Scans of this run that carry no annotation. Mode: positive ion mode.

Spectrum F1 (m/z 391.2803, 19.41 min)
- ++++ (>50%): 149.0214
- ++ (5-20%): 167.0316

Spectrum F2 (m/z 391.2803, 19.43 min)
- ++++ (>50%): 148.9382 / 279.0505 / 373.2285
- +++ (20-50%): 113.1344
- ++ (5-20%): 131.0106 / 167.0533 / 179.1856 / 193.0695 / 261.1385 / 267.0941 / 293.0308 / 309.2038 / 328.3164 / 331.0704 / 344.8687 / 348.3044 / 349.1553 / 350.1217 / 359.3664 / 361.0068 / 364.0723 / 372.2493 / 374.1030
- + (<5%): 147.0247 / 155.0085 / 162.9124 / 228.1154 / 235.0303 / 257.2661 / 263.0642 / 275.1354 / 301.6910 / 335.1189 / 353.3504

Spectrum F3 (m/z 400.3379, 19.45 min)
- ++++ (>50%): 341.2212
- ++ (5-20%): 239.1683 / 299.1485 / 300.0890
- + (<5%): 84.9501 / 311.3553 / 382.2799 / 383.1606

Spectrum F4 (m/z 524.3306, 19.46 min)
- ++++ (>50%): 184.0310 / 506.3319
- ++ (5-20%): 184.9969 / 186.0486
- + (<5%): 339.2222 / 507.3337

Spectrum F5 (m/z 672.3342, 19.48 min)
- ++++ (>50%): 617.3688 / 654.4995 / 655.5728
- +++ (20-50%): 390.0786 / 496.4988 / 543.6810 / 587.3186 / 605.5820 / 613.4382 / 640.3115
- ++ (5-20%): 244.1334 / 273.1976 / 348.0313 / 353.2360 / 358.2772 / 406.2682 / 410.1350 / 411.2914 / 438.4831 / 448.5052 / 454.2814 / 544.5471 / 553.4825 / 566.3271 / 576.3752 / 577.1185 / 582.1086 / 598.5052 / 612.5820 / 614.2596 / 615.1423 / 627.7198 / 628.6524 / 629.7334 / 651.2132 / 662.3082

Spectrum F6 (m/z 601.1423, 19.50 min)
- ++++ (>50%): 582.4612 / 583.5312
- +++ (20-50%): 262.0377 / 415.2749
- ++ (5-20%): 240.0880 / 342.1795 / 344.0816 / 362.1432 / 375.2664 / 390.3923 / 441.2516 / 455.3601 / 463.5378 / 513.6047 / 528.5151 / 541.3529 / 542.3902 / 545.2799 / 554.2604 / 557.1741 / 565.3641 / 571.0978 / 584.3696
- + (<5%): 169.9951 / 204.0457 / 245.1912 / 283.3431 / 309.2756 / 363.3974 / 465.0277 / 466.2651 / 471.4404 / 491.4948 / 508.5832 / 526.2728 / 555.1384

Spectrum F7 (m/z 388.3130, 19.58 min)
- ++++ (>50%): 370.2080 / 371.2670
- +++ (20-50%): 224.1499 / 259.1141 / 269.2444 / 343.2416 / 347.1623
- ++ (5-20%): 163.1234 / 178.9892 / 181.1859 / 200.9959 / 217.0841 / 238.9585 / 285.2930 / 293.2410 / 299.2120 / 325.3023 / 328.2423 / 333.0791 / 334.3423 / 342.1179 / 344.2288 / 345.2483 / 360.2316
- + (<5%): 161.0840 / 168.1191 / 254.2841 / 257.3025 / 313.0319 / 314.8022

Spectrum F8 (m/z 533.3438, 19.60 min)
- ++++ (>50%): 392.2412 / 488.3389
- +++ (20-50%): 193.0105 / 313.1568 / 413.2328 / 474.2579 / 515.4272 / 516.3043 / 524.8423
- ++ (5-20%): 391.4517 / 393.2712 / 431.3738 / 432.2625 / 445.1447 / 457.3361 / 473.3757 / 487.3081 / 489.4413 / 497.4537 / 506.5835 / 523.9045
- + (<5%): 293.1375 / 304.8672 / 309.2380 / 323.1054 / 429.1336 / 443.3790 / 470.1775 / 485.3275 / 498.4869 / 501.2743 / 527.1254

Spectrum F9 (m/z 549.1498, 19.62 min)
- ++++ (>50%): 443.2889 / 530.4191 / 531.4041
- +++ (20-50%): 444.3438 / 461.3080 / 462.3543 / 489.3946 / 491.2969 / 532.3275 / 540.2221
- ++ (5-20%): 184.1640 / 208.0385 / 267.0990 / 321.0769 / 339.2911 / 341.2024 / 359.1777 / 364.1689 / 400.2701 / 417.3265 / 420.7701 / 468.2926 / 486.4602 / 487.2297 / 488.5642 / 490.4235 / 493.2204 / 503.7179 / 507.1948 / 510.2654 / 513.2012 / 514.3402 / 518.9941 / 520.3067 / 536.5378 / 540.9345

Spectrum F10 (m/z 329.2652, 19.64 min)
- ++++ (>50%): 209.0247 / 251.0389 / 252.9528 / 311.1804
- +++ (20-50%): 281.2541
- ++ (5-20%): 131.1573 / 147.0835 / 153.0589 / 175.0951 / 193.1476 / 197.1082 / 207.1354 / 211.0870 / 217.0593 / 255.2322 / 268.2779 / 269.1773 / 273.1977 / 283.1874 / 286.1870 / 287.2017 / 288.1207 / 312.2305
- + (<5%): 95.0976 / 177.1469 / 185.1540 / 203.0319 / 215.0840 / 225.2046 / 233.1995

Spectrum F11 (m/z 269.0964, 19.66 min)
- ++++ (>50%): 251.1906
- +++ (20-50%): 233.2245
- ++ (5-20%): 209.2523 / 223.2611 / 237.2903 / 241.1722 / 250.1256
- + (<5%): 151.0893 / 163.0548 / 169.2022 / 191.1771 / 205.1175 / 219.1710 / 227.1763 / 252.2682

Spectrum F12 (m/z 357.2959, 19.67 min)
- ++++ (>50%): 316.8541
- +++ (20-50%): 115.0376 / 267.9642 / 326.8492
- ++ (5-20%): 227.9224
- + (<5%): 105.0323 / 237.9185 / 287.0026 / 298.8428 / 317.8574

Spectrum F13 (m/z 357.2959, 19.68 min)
- ++++ (>50%): 245.1919 / 339.1764
- +++ (20-50%): 114.9545 / 340.8109
- ++ (5-20%): 113.1286 / 133.0294 / 226.9446 / 237.1069 / 297.2409 / 313.2036 / 325.1651
- + (<5%): 117.1059 / 177.0902 / 219.0881 / 231.1502 / 254.2646 / 268.1262 / 273.1276 / 281.0432 / 285.9873 / 301.3351 / 321.2679

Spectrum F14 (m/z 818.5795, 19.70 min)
- ++++ (>50%): 633.6635
- +++ (20-50%): 731.5007 / 801.3928
- ++ (5-20%): 425.1877 / 500.5469 / 590.0026 / 592.4673 / 631.7188 / 656.4037 / 677.8444 / 679.2035 / 715.1675 / 720.3420 / 725.5752 / 758.4414 / 772.0685 / 782.2361 / 783.4811 / 788.3354 / 800.6444 / 809.2385
- + (<5%): 297.0986 / 516.3511 / 526.1151 / 612.2990 / 618.4995 / 619.6398 / 632.6186 / 649.6111 / 700.2841 / 702.5411 / 761.1908

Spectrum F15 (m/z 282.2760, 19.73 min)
- ++++ (>50%): 264.2129 / 265.2414
- +++ (20-50%): 247.3132
- ++ (5-20%): 111.0345 / 134.9411 / 191.1808 / 222.1288 / 240.2075 / 246.2639 / 254.2618
- + (<5%): 69.0841 / 149.0663 / 169.9531 / 208.0265 / 243.9620

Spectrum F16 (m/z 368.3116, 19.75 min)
- ++++ (>50%): 106.0851
- +++ (20-50%): 368.3118
- ++ (5-20%): 307.2596 / 350.3009
- + (<5%): 197.0573 / 198.0607

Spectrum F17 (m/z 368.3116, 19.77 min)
- ++++ (>50%): 106.0362 / 307.2472 / 327.1080 / 350.2643
- +++ (20-50%): 351.2885
- ++ (5-20%): 88.0417 / 132.1395 / 284.3321 / 309.0803 / 310.1165 / 326.1203 / 333.3166 / 336.2597
- + (<5%): 245.2847 / 308.2573 / 332.3557 / 341.2746

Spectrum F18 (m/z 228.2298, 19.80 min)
- ++++ (>50%): 210.1423 / 211.1479
- +++ (20-50%): 170.2183 / 186.1334 / 192.0883 / 193.2291
- ++ (5-20%): 113.0599 / 128.8662 / 151.1837 / 159.1151 / 164.1407 / 168.1817 / 169.1783 / 175.1963 / 207.8902

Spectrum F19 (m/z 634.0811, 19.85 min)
- ++++ (>50%): 114.0536 / 138.0532 / 170.0789
- +++ (20-50%): 156.0636
- ++ (5-20%): 95.0844 / 109.0997 / 110.0587 / 142.0843 / 518.0336
- + (<5%): 123.1154 / 184.0714 / 546.0245

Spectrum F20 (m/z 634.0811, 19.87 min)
- ++++ (>50%): 170.0686 / 615.5463 / 616.3389
- +++ (20-50%): 265.2295 / 574.2842 / 624.7923
- ++ (5-20%): 138.1051 / 149.1960 / 163.1068 / 193.1365 / 247.2882 / 266.3080 / 317.2609 / 318.1005 / 321.2001 / 351.1517 / 360.0789 / 369.4326 / 390.3026 / 411.2710 / 452.3910 / 471.3639 / 474.3803 / 503.2527 / 519.3167 / 543.9142 / 560.8675 / 573.4351 / 575.2585 / 589.3322 / 591.4245 / 602.1473 / 605.1434 / 607.1324 / 619.3216 / 628.4500

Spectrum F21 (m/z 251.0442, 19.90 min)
- ++++ (>50%): 233.1687
- +++ (20-50%): 174.9808
- ++ (5-20%): 117.0951 / 178.9062 / 191.1744 / 195.0844 / 205.1911 / 215.1771 / 223.0859
- + (<5%): 123.1441 / 129.1319 / 167.1154 / 187.2234 / 192.9823 / 208.0673 / 209.8792 / 234.2016

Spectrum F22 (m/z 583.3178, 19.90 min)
- ++++ (>50%): 155.0086 / 341.3004
- +++ (20-50%): 219.1711 / 273.1768
- ++ (5-20%): 95.0846 / 98.9833 / 109.0999 / 167.1010 / 184.0697 / 455.1376 / 471.1232 / 498.2452
- + (<5%): 142.0520

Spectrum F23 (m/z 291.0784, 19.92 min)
- ++++ (>50%): 291.0779
- +++ (20-50%): 179.1046 / 273.1238
- ++ (5-20%): 95.0844 / 97.1002 / 107.8702 / 109.0993 / 121.0279 / 121.1001 / 135.1157 / 179.0706 / 182.7867 / 231.1295 / 245.2238 / 273.2164 / 273.2558 / 289.0912 / 289.1113

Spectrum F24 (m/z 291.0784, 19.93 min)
- ++++ (>50%): 273.1491
- +++ (20-50%): 245.1457
- ++ (5-20%): 151.1343 / 179.0931 / 217.1342 / 231.1356 / 233.1342 / 235.2467 / 249.1714 / 255.1201 / 274.1637
- + (<5%): 147.0711 / 177.1190 / 203.1745 / 207.7935 / 209.0752 / 210.9418 / 263.1831

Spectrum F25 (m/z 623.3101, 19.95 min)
- ++++ (>50%): 443.2144
- ++ (5-20%): 282.9380 / 605.2928
- + (<5%): 381.2390 / 477.3060

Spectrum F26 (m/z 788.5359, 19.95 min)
- ++++ (>50%): 184.0710
- ++ (5-20%): 104.1061 / 273.1766 / 274.1793
- + (<5%): 603.5269

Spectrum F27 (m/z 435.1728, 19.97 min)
- ++++ (>50%): 224.9759 / 435.1720
- +++ (20-50%): 98.9831 / 433.1561
- ++ (5-20%): 208.9504 / 210.9473 / 212.9442 / 223.9751 / 228.9994 / 431.1408
- + (<5%): 183.0394 / 207.1717 / 207.9732 / 208.9809 / 322.9119

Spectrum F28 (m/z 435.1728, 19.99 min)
- ++++ (>50%): 322.8750
- +++ (20-50%): 320.8946 / 324.9124
- ++ (5-20%): 210.9584 / 212.9846 / 229.0224 / 379.0575 / 417.3798 / 433.2109
- + (<5%): 324.1136

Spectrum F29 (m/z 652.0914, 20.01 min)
- ++++ (>50%): 115.0741 / 143.0685
- ++ (5-20%): 171.0630 / 547.0491
- + (<5%): 125.0588 / 184.0703

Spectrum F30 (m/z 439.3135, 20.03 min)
- ++++ (>50%): 421.3065 / 422.3840
- +++ (20-50%): 324.8944 / 381.2437 / 383.2550
- ++ (5-20%): 206.9668 / 211.1564 / 242.0218 / 246.9433 / 263.1538 / 293.2673 / 301.2142 / 303.1760 / 307.2083 / 311.2046 / 313.0943 / 319.2856 / 327.0876 / 335.2688 / 337.2827 / 345.3072 / 351.2743 / 353.1270 / 355.0989 / 361.1523 / 377.3971 / 378.9527 / 393.2598 / 395.4023 / 403.3379 / 404.4109 / 405.2592 / 412.2181 / 430.7862
- + (<5%): 299.1008 / 317.1860

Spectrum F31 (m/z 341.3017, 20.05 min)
- ++++ (>50%): 221.0905 / 267.2458 / 285.2340 / 323.1635
- +++ (20-50%): 281.2278
- ++ (5-20%): 95.0926 / 111.1410 / 123.1273 / 136.0688 / 183.1333 / 187.0950 / 193.2010 / 209.0549 / 219.2192 / 223.1174 / 227.1045 / 229.1829 / 237.1152 / 245.0370 / 247.2723 / 249.3012 / 253.0816 / 263.2162 / 265.3149 / 282.1065 / 295.1743 / 299.2556 / 305.2818 / 309.1539 / 313.2772 / 324.3404 / 333.2538
- + (<5%): 181.1062 / 205.1374 / 235.1787 / 325.1162

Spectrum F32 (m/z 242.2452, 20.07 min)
- ++++ (>50%): 224.1902 / 225.1958
- ++ (5-20%): 182.1090 / 182.9581 / 200.0401 / 207.1296 / 210.9348 / 229.2715
- + (<5%): 148.1653 / 197.1323

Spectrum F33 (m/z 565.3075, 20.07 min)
- ++++ (>50%): 155.0085 / 341.3008
- +++ (20-50%): 98.9831
- ++ (5-20%): 95.0844 / 97.1001 / 109.0271 / 109.0999 / 123.1154 / 193.0984 / 219.1708 / 225.0127 / 427.3342
- + (<5%): 133.0845 / 507.1323

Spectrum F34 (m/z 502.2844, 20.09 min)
- ++++ (>50%): 120.9647 / 164.0063 / 339.2851 / 459.2426
- ++ (5-20%): 361.2667 / 502.2812
- + (<5%): 145.9959 / 195.0003

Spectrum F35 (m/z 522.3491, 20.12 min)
- ++++ (>50%): 184.0711
- +++ (20-50%): 104.1060
- ++ (5-20%): 504.3385 / 522.3487

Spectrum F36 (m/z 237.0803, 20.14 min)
- ++++ (>50%): 116.9668 / 195.0338
- ++ (5-20%): 134.9771 / 237.0829

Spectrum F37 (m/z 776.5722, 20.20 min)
- ++++ (>50%): 591.6368
- +++ (20-50%): 758.3925 / 759.5897
- ++ (5-20%): 184.0576 / 293.0724 / 301.3488 / 344.1078 / 358.0359 / 407.2748 / 438.6524 / 465.3366 / 493.0357 / 518.4309 / 587.3748 / 605.8048 / 606.7175 / 643.5402 / 660.1970 / 678.7396 / 691.2084 / 716.4546 / 744.5725
- + (<5%): 201.1623 / 423.3257 / 435.2502 / 443.2856 / 474.4941 / 548.2203 / 558.3049 / 571.6138 / 618.6887 / 622.5751 / 652.4668 / 689.5012 / 700.6370 / 729.4303

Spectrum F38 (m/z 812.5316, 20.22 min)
- ++++ (>50%): 207.9897 / 605.6417 / 627.5585 / 725.6068
- +++ (20-50%): 714.7333
- ++ (5-20%): 645.7136 / 727.4949 / 795.3746
- + (<5%): 390.3337 / 428.4703 / 430.2844 / 530.4998 / 559.1310 / 776.3781 / 794.6381

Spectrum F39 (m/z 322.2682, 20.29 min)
- ++++ (>50%): 304.1191
- +++ (20-50%): 305.2451
- ++ (5-20%): 113.1310 / 126.0383 / 147.8801 / 149.0016 / 150.0010 / 151.1696 / 211.0113 / 212.1754 / 230.1581 / 264.3045 / 276.2162 / 277.2083 / 280.1697 / 281.1031
- + (<5%): 109.0851 / 154.0143 / 168.2183 / 188.0613 / 206.1290 / 215.0763 / 232.1946 / 235.1675 / 262.2793 / 265.2428 / 279.2295 / 287.0974 / 294.1279

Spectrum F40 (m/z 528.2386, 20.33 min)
- ++++ (>50%): 97.1001 / 111.1156 / 283.2596
- +++ (20-50%): 125.1310 / 201.1094
- ++ (5-20%): 95.0481 / 95.0842 / 104.1060 / 107.0479 / 109.0999 / 122.0698 / 133.0844 / 139.1466 / 193.1920 / 195.2081
- + (<5%): 123.1152 / 134.0870 / 135.0797 / 137.1302 / 290.2364 / 472.2037 / 500.7265

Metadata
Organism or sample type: Homo sapiens
Mass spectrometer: LTQ Orbitrap Velos
Material: cultured lung cells, lipid extract
Treatment: pandemic H1N1 influenza virus (Cal04)
Extract: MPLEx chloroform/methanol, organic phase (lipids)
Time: 24 h
Method: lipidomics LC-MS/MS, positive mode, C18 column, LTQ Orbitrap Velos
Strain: Calu-3
Dataset: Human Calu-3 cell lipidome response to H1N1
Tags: omics, lipidomics, H7N9
